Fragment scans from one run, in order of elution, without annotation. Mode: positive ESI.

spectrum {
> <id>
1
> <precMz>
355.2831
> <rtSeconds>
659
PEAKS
355.2830(100)
105.0332(13)
115.9634(6)
}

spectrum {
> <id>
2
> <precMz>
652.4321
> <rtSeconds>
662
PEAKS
337.1062(100)
649.1154(75)
648.7793(63)
649.4496(34)
649.7831(13)
338.1111(13)
261.1353(10)
247.0484(10)
621.4210(10)
648.4453(9)
365.1484(9)
174.0712(8)
207.0172(7)
249.0644(7)
}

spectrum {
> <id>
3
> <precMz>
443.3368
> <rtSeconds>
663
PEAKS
443.3363(100)
389.1704(24)
179.0709(12)
333.1122(8)
371.1688(7)
259.0380(6)
315.0979(6)
343.1641(6)
441.3296(4)
}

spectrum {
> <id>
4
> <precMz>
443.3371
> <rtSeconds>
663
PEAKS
443.3363(100)
179.0695(16)
389.1687(10)
315.1015(10)
115.9632(5)
117.9623(4)
390.1870(4)
343.1670(4)
371.1606(4)
197.0806(3)
333.1126(3)
259.0318(3)
}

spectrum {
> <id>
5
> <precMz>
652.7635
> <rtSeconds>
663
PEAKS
337.1065(100)
649.1161(35)
338.1125(29)
649.4458(24)
621.4229(11)
261.1375(10)
563.3801(10)
174.0724(10)
648.7868(9)
649.7853(9)
203.0955(9)
597.3150(8)
505.3323(7)
249.0621(7)
}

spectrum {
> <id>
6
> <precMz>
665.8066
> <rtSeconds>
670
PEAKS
117.0912(100)
447.2952(98)
389.2536(96)
621.4205(63)
563.3761(61)
505.3370(58)
467.3113(57)
409.2710(55)
467.8092(48)
175.1322(43)
496.3356(41)
313.1991(39)
99.0817(39)
380.2453(38)
}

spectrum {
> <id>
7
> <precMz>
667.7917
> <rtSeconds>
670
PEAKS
667.7941(100)
447.2950(11)
505.3374(11)
621.4214(8)
389.2530(7)
409.2726(6)
496.3348(5)
438.2878(5)
563.3774(5)
467.3172(5)
438.7922(5)
351.2243(4)
117.0912(4)
157.1059(4)
}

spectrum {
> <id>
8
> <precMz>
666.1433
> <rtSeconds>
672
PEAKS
447.2934(100)
389.2542(78)
117.0903(63)
505.3348(61)
621.4202(54)
175.1326(53)
409.2651(52)
438.2889(52)
563.3788(50)
313.2003(43)
467.3129(39)
496.3350(38)
157.1232(35)
380.2482(34)
}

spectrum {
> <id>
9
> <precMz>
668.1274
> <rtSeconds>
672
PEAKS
668.1275(100)
447.2938(17)
438.2906(16)
505.3368(14)
467.3092(13)
409.2669(13)
389.2541(12)
621.4251(12)
563.3770(11)
496.3287(9)
380.2460(8)
496.8347(8)
117.0906(7)
525.3536(6)
}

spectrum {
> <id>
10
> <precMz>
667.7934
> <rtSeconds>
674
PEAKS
667.7929(100)
447.2958(9)
621.4168(9)
505.3356(8)
389.2524(7)
563.3791(7)
438.2898(7)
409.2679(6)
467.3153(5)
380.2440(5)
496.3297(5)
175.1336(4)
371.2410(4)
117.0910(4)
}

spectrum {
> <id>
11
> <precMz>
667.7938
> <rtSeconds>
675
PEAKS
667.7931(100)
505.3376(9)
447.2939(9)
621.4174(8)
389.2514(7)
117.0918(7)
409.2693(6)
438.2924(6)
380.2487(6)
467.3110(6)
563.3780(6)
496.3311(6)
409.7748(4)
313.1996(4)
}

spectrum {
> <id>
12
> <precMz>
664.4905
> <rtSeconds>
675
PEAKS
447.2950(100)
389.2531(94)
409.2715(91)
505.3353(88)
621.4208(83)
563.3763(78)
438.2924(69)
496.3318(66)
467.3119(65)
175.1343(64)
117.0908(59)
380.2472(56)
467.8158(48)
438.7899(43)
}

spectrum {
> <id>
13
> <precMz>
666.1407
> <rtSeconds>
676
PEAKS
447.2952(100)
505.3375(82)
621.4210(82)
438.2913(74)
117.0909(74)
389.2531(66)
409.2690(60)
563.3780(58)
467.3090(55)
380.2490(52)
496.3314(49)
496.8338(42)
175.1333(40)
186.1253(34)
}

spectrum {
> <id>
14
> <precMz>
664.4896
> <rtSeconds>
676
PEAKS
447.2944(100)
505.3389(95)
389.2526(78)
621.4181(75)
117.0906(75)
563.3782(73)
496.3326(64)
438.2901(61)
467.3092(60)
380.2469(57)
409.2670(56)
186.1259(55)
175.1331(54)
409.7712(38)
}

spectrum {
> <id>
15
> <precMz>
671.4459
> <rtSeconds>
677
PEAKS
668.1282(100)
667.7940(78)
668.4620(69)
668.7946(25)
669.1299(11)
667.4586(6)
563.3787(5)
261.1369(5)
232.1135(5)
621.4167(5)
174.0735(4)
539.2755(4)
307.1106(4)
481.2347(4)
}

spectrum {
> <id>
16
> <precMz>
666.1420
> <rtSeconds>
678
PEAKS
447.2950(100)
505.3380(87)
563.3796(84)
621.4186(80)
389.2533(72)
409.2711(64)
380.2489(61)
467.3133(60)
496.3300(59)
117.0919(58)
438.2912(57)
175.1338(51)
525.3508(42)
157.1048(36)
}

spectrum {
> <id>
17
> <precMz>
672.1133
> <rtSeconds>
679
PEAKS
668.4587(100)
668.7995(75)
669.1329(30)
668.1301(29)
563.3812(21)
232.1142(21)
307.1054(20)
365.1482(20)
155.0809(18)
209.0333(18)
203.0964(17)
290.1604(16)
249.0552(15)
117.0908(15)
}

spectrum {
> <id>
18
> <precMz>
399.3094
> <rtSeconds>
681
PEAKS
399.3112(100)
115.9647(14)
116.9730(9)
352.6771(9)
133.9764(5)
248.0754(4)
117.9592(4)
324.6558(3)
149.0596(3)
}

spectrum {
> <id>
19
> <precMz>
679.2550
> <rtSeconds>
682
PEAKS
365.1372(100)
337.1058(41)
366.1417(19)
338.1113(6)
367.1442(6)
676.7949(5)
677.1243(5)
365.0194(3)
117.0936(3)
447.2945(3)
503.3242(2)
232.1103(2)
677.4467(2)
}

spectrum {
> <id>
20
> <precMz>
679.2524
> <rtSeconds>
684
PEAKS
365.1373(100)
337.1069(36)
366.1394(20)
676.7941(10)
338.1096(8)
677.4537(5)
365.0897(5)
677.1231(4)
389.2593(4)
367.1431(3)
387.2415(3)
175.1318(3)
115.0744(2)
621.4227(2)
}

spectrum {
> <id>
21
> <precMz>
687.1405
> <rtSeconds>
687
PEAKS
687.1407(100)
679.4633(11)
447.2993(10)
621.4168(10)
438.2917(10)
496.3373(8)
409.2682(8)
505.3387(8)
563.3812(7)
389.2566(7)
117.0896(6)
380.2492(6)
186.1252(5)
175.1350(5)
}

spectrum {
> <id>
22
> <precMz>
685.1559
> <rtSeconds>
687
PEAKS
447.2936(100)
505.3372(96)
389.2538(96)
621.4203(95)
438.2914(85)
679.4641(81)
117.0927(74)
186.1249(73)
467.3110(71)
496.3348(69)
563.3774(56)
409.2704(54)
371.2408(51)
157.1219(40)
}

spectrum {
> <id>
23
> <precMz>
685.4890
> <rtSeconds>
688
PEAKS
447.2964(100)
438.2885(89)
505.3340(82)
409.2690(76)
389.2500(72)
563.3773(72)
679.4605(61)
117.0916(58)
186.1250(54)
496.3320(54)
380.2440(52)
438.7917(52)
621.4193(49)
175.1347(44)
}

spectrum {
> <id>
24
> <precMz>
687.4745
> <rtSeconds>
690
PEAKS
687.4751(100)
679.4656(15)
438.2915(13)
447.2929(13)
467.3106(12)
505.3364(12)
563.3744(10)
380.2461(10)
117.0915(10)
409.2698(10)
496.3323(10)
621.4213(8)
389.2532(8)
186.1246(7)
}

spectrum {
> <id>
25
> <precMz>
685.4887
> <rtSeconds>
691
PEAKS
447.2944(100)
679.4656(96)
505.3348(93)
621.4208(81)
563.3784(80)
389.2536(72)
467.3124(68)
117.0900(63)
380.2484(62)
496.3315(61)
175.1328(58)
409.2690(57)
438.2908(56)
467.8114(48)
}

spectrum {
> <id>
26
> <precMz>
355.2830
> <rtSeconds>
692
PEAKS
355.2828(100)
353.1591(6)
}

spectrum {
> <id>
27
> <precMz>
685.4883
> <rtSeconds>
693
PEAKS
447.2936(100)
505.3372(76)
621.4200(72)
409.2696(72)
679.4655(71)
438.2909(69)
467.3107(65)
563.3779(56)
175.1333(49)
389.2546(47)
117.0917(43)
496.3322(39)
525.3510(34)
380.2466(34)
}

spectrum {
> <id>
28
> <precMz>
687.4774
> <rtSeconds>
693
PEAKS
687.4760(100)
621.4196(15)
447.2928(14)
409.2702(13)
438.2887(13)
679.4657(13)
496.3314(11)
380.2492(10)
467.3103(10)
563.3765(10)
351.2269(9)
389.2552(8)
505.3364(8)
525.3534(8)
}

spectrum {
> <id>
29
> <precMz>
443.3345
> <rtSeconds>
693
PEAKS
443.3378(100)
315.0971(15)
389.1672(12)
179.0691(12)
333.1114(9)
259.0342(6)
287.1024(5)
441.3184(5)
177.0303(4)
117.9597(4)
343.1660(4)
277.0374(4)
115.9636(3)
371.1639(3)
}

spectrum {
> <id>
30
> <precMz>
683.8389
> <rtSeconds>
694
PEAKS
447.2939(100)
621.4184(90)
117.0914(81)
563.3790(81)
409.2696(78)
505.3357(78)
467.3127(77)
389.2529(77)
679.4633(72)
438.2887(68)
380.2479(57)
525.3521(56)
680.4644(52)
496.3328(51)
}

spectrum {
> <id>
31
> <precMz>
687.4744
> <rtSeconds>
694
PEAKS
687.4750(100)
438.2885(13)
389.2517(13)
679.4630(12)
447.2943(11)
467.3127(11)
409.2692(11)
621.4189(10)
496.3329(10)
117.0911(10)
505.3344(9)
563.3784(9)
380.2469(8)
409.7680(7)
}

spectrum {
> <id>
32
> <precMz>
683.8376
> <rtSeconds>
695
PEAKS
409.2671(100)
447.2957(95)
117.0918(93)
438.2910(82)
679.4603(79)
505.3365(76)
621.4219(75)
389.2510(73)
496.3285(72)
563.3778(64)
467.3094(63)
438.7928(60)
175.1338(58)
467.8131(54)
}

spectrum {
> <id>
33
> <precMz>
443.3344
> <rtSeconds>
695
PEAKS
443.3364(100)
389.1721(17)
259.0359(17)
315.0972(8)
179.0688(7)
333.1082(6)
441.3130(6)
390.1767(3)
277.0493(3)
177.0286(3)
189.0028(3)
260.0375(3)
}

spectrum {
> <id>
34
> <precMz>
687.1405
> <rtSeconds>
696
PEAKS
687.1401(100)
447.2912(9)
679.4623(9)
467.3100(8)
438.2914(8)
389.2522(8)
505.3353(8)
409.2688(7)
380.2479(6)
563.3770(6)
621.4212(6)
117.0918(5)
313.2001(4)
186.1243(4)
}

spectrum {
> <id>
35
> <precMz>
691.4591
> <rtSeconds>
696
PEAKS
687.8093(100)
688.1460(65)
688.4783(30)
687.4728(24)
307.1079(14)
174.0726(12)
203.0935(11)
679.4632(11)
539.2753(10)
423.1890(9)
247.0468(9)
261.1353(9)
688.8131(9)
204.0912(8)
}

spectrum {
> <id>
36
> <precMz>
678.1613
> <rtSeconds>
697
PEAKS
365.1375(100)
337.1072(45)
366.1418(22)
409.2682(12)
438.2907(12)
505.3362(11)
496.3355(8)
117.0903(8)
447.2917(8)
438.7955(7)
175.1329(7)
338.1072(7)
389.2530(7)
563.3656(6)
}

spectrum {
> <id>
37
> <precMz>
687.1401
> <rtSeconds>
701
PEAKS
687.1404(100)
447.2934(8)
621.4185(8)
679.4614(7)
380.2489(6)
409.2690(6)
389.2531(6)
496.3323(6)
117.0910(5)
467.3100(5)
438.2897(5)
563.3754(5)
505.3350(5)
371.2406(4)
}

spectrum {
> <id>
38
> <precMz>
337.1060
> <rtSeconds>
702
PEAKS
337.1082(100)
335.1836(25)
}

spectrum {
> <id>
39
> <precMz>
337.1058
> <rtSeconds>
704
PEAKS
337.1058(100)
335.1816(19)
}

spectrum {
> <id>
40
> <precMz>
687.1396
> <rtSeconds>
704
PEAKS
687.1395(100)
447.2943(8)
409.2747(8)
438.2899(7)
621.4232(7)
679.4626(7)
505.3326(7)
117.0913(6)
467.3073(6)
389.2562(6)
380.2457(6)
563.3721(6)
175.1342(5)
496.3376(4)
}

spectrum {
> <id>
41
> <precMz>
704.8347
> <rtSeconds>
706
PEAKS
365.1375(100)
366.1419(21)
505.3323(17)
389.2540(14)
467.3112(14)
409.2664(14)
117.0908(13)
438.2888(12)
679.4645(11)
380.2483(11)
563.3832(11)
447.2956(11)
467.8109(11)
496.8300(11)
}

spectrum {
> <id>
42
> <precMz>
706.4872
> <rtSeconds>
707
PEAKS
706.4861(100)
365.1379(60)
366.1426(11)
438.2909(9)
467.3096(8)
505.3388(7)
409.2677(7)
467.8126(6)
117.0915(6)
563.3735(6)
621.4189(6)
496.3358(6)
447.2910(6)
679.4662(5)
}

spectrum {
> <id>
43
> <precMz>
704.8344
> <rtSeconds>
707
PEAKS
365.1365(100)
438.2897(26)
389.2531(22)
447.2899(21)
467.3097(20)
505.3379(19)
679.4634(19)
621.4222(18)
496.3390(17)
366.1401(15)
563.3776(15)
175.1341(14)
409.2706(13)
438.7861(12)
}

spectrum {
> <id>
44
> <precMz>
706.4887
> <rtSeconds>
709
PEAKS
706.4880(100)
365.1373(29)
409.2677(9)
389.2538(8)
679.4628(7)
447.2957(7)
467.3122(7)
366.1427(7)
380.2499(7)
438.2874(7)
505.3370(6)
621.4138(6)
496.3326(5)
563.3759(5)
}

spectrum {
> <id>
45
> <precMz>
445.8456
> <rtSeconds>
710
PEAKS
443.3342(100)
444.3409(22)
389.1695(17)
179.0672(11)
315.0927(8)
259.0359(8)
333.1084(7)
371.1613(6)
390.1745(6)
287.1056(5)
197.0780(4)
231.0422(3)
}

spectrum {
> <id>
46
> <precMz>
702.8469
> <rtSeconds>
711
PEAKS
365.1359(100)
409.2669(88)
447.2953(85)
438.2873(72)
496.3301(68)
389.2509(67)
467.3105(65)
380.2475(63)
505.3315(60)
679.4569(57)
621.4214(45)
563.3759(43)
117.0899(42)
467.8118(42)
}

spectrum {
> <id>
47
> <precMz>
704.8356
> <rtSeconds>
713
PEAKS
365.1368(100)
438.2896(54)
679.4626(39)
447.2949(36)
409.2693(32)
621.4206(30)
117.0913(29)
467.3122(27)
505.3360(27)
389.2516(27)
380.2459(26)
496.3296(25)
563.3790(23)
175.1339(21)
}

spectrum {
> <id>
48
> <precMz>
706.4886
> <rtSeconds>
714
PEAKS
706.4874(100)
365.1383(13)
438.2872(8)
409.2690(7)
447.2941(7)
679.4625(7)
621.4193(6)
496.3339(5)
467.3122(5)
505.3351(5)
389.2504(5)
563.3773(4)
117.0913(4)
380.2465(3)
}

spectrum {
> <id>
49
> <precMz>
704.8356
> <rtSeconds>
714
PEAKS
365.1379(100)
679.4645(59)
409.2692(58)
447.2950(54)
389.2497(53)
467.3109(50)
438.2885(49)
496.3302(47)
563.3816(42)
505.3351(41)
117.0916(37)
380.2505(37)
621.4180(36)
525.3528(30)
}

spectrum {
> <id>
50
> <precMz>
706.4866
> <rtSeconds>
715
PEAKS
706.4868(100)
365.1365(17)
438.2889(7)
679.4612(6)
389.2507(6)
447.2948(6)
409.2674(6)
467.3101(6)
505.3375(5)
621.4224(5)
496.3326(5)
380.2497(5)
525.3516(4)
117.0912(3)
}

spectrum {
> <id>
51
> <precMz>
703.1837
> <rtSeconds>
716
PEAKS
365.1379(100)
467.3111(92)
447.2920(89)
438.2908(88)
563.3788(87)
409.2666(85)
389.2524(79)
679.4598(77)
496.3295(75)
505.3372(73)
525.3543(65)
621.4207(64)
380.2481(57)
496.8324(53)
}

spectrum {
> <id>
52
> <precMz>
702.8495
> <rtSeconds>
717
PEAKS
447.2902(100)
438.2887(95)
117.0910(92)
365.1379(83)
467.3076(76)
505.3365(76)
496.3312(72)
679.4586(72)
563.3763(68)
380.2470(63)
186.1240(61)
467.8100(61)
409.2672(60)
621.4229(59)
}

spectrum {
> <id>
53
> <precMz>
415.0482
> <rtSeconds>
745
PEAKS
149.0594(100)
105.0336(41)
283.0252(29)
238.9999(19)
195.0101(14)
150.9833(12)
212.9848(9)
150.0628(8)
168.9947(7)
177.0001(4)
220.9901(4)
265.0152(4)
230.9952(4)
284.0290(3)
}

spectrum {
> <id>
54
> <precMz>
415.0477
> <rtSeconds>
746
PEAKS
149.0595(100)
105.0332(40)
283.0260(29)
239.0010(20)
212.9854(12)
150.9841(11)
150.0642(10)
265.0162(9)
230.9950(7)
195.0108(7)
168.9958(5)
284.0312(5)
106.0358(4)
415.0435(4)
}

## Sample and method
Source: Homo sapiens
Mass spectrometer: maXis
Preparation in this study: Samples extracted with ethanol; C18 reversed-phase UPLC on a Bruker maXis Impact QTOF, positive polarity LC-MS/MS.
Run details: material: oral cavity swab; clinical group: healthy late preterm infant; method: C18 RP-UPLC maXis Impact positive mode
